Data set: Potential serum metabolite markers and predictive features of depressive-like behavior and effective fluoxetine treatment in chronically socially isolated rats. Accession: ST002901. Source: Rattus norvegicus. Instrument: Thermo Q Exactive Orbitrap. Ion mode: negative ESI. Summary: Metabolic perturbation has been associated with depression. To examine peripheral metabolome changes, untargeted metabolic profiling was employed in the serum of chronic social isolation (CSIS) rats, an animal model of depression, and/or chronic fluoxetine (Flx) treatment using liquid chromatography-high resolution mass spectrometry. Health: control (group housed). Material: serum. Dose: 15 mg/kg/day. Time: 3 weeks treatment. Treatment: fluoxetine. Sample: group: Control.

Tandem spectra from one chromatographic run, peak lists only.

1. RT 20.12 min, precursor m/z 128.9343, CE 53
Big peaks [>50%]: 84.9435
Mid-size peaks [15-50%]: 58.0012 71.4372 79.1696 85.6203 103.7400 104.7384

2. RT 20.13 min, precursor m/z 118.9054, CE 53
Big peaks [>50%]: 59.6579 66.9520 83.0477 87.4637 90.9722

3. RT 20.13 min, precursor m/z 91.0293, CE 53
Big peaks [>50%]: 91.0296
Mid-size peaks [15-50%]: 54.1967 59.0183 86.7071

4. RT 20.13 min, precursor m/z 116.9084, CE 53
Big peaks [>50%]: 99.9268
Mid-size peaks [15-50%]: 71.0503

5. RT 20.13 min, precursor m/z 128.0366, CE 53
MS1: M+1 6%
Big peaks [>50%]: 91.9773 128.0365
Mid-size peaks [15-50%]: 58.5743 59.1527 70.0480 80.5053

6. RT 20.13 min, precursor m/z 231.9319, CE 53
Big peaks [>50%]: 53.7530 58.7502 62.1934 82.2059 82.7731 83.2484 86.6265 90.6526 104.8666 105.6215 116.3007 128.7796 130.9736 187.6770

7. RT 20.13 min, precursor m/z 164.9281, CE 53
Big peaks [>50%]: 52.3999 60.1739 158.3037

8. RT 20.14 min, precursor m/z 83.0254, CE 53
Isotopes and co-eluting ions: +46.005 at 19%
Big peaks [>50%]: 83.0255
Mid-size peaks [15-50%]: 53.1974 58.2296 72.6720 74.1622 76.4613

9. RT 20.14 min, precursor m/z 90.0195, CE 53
Big peaks [>50%]: 68.9767 80.0460

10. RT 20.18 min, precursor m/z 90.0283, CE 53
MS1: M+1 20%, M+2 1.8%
Big peaks [>50%]: 90.0285
Small peaks [<15%]: 53.3274 53.3594 56.8826 72.0176 88.3487

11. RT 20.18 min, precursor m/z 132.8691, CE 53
Big peaks [>50%]: 132.8690
Small peaks [<15%]: 55.4839 59.6681 67.1223 92.2351 101.8414

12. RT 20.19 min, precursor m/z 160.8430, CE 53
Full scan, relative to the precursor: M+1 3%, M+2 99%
Big peaks [>50%]: 160.8433
Mid-size peaks [15-50%]: 65.7085 73.0300 93.3852 122.5792 124.4606

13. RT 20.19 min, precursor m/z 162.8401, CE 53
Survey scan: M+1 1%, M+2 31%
Big peaks [>50%]: 162.8404
Mid-size peaks [15-50%]: 69.8284 98.0342 129.9128
Small peaks [<15%]: 68.6946 69.8113 78.4905

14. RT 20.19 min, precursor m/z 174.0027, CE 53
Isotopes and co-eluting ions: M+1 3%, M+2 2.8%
Big peaks [>50%]: 61.9882
Small peaks [<15%]: 54.1702 70.3633 82.1832 82.3206 90.9721 105.4742

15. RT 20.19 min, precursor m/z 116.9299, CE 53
Big peaks [>50%]: 71.0502 99.9268 116.9302
Mid-size peaks [15-50%]: 73.0297 96.8980

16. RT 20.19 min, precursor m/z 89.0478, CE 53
Big peaks [>50%]: 71.0140 87.0095

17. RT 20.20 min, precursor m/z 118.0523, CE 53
Big peaks [>50%]: 56.4359 66.1293 68.9121

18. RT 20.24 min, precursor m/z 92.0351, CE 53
Big peaks [>50%]: 92.0353
Small peaks [<15%]: 52.2237 59.1577 68.1187

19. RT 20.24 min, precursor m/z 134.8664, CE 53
Big peaks [>50%]: 134.8668
Small peaks [<15%]: 51.3727 54.6266 91.8514 112.5230 115.0961 116.3811

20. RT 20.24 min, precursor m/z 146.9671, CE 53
Big peaks [>50%]: 61.9883
Mid-size peaks [15-50%]: 90.9722 118.9675
Small peaks [<15%]: 87.9260 89.0249 95.9929 102.9500

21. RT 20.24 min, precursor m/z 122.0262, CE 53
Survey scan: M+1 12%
Big peaks [>50%]: 61.9882 94.0308 122.0261
Mid-size peaks [15-50%]: 66.0350

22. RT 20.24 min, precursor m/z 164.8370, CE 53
Big peaks [>50%]: 164.8369
Mid-size peaks [15-50%]: 128.2535 136.9332

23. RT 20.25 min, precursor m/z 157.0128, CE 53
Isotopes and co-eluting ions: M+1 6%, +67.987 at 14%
Big peaks [>50%]: 89.0249
Mid-size peaks [15-50%]: 50.6804 76.9964 88.4227 128.4194

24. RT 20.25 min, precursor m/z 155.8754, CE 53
Big peaks [>50%]: 57.9755
Mid-size peaks [15-50%]: 63.0511 80.0603 149.1690 155.8750

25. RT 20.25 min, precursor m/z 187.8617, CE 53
Big peaks [>50%]: 55.8709 57.0764 57.0935 61.9881 75.2196 105.7533 148.6162 161.6603

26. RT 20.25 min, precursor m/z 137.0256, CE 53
Big peaks [>50%]: 93.0356
Mid-size peaks [15-50%]: 57.4147 75.2603 91.5025 99.4241 125.3392

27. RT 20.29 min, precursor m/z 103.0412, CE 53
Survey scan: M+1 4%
Big peaks [>50%]: 57.0344 59.0136 73.0297 103.0413
Mid-size peaks [15-50%]: 73.0258 91.9747

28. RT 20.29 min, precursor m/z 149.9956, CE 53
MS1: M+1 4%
Big peaks [>50%]: 51.2477 69.5542 73.1478 74.3644 77.5429 81.7721 98.0884 126.3568 131.5045 149.9944

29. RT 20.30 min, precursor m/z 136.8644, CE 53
Big peaks [>50%]: 93.0354 136.8642
Mid-size peaks [15-50%]: 57.0786 72.0547 87.9032

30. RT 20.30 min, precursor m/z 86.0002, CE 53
Big peaks [>50%]: 86.0002
Mid-size peaks [15-50%]: 51.0013 51.7982 65.7369 67.1222
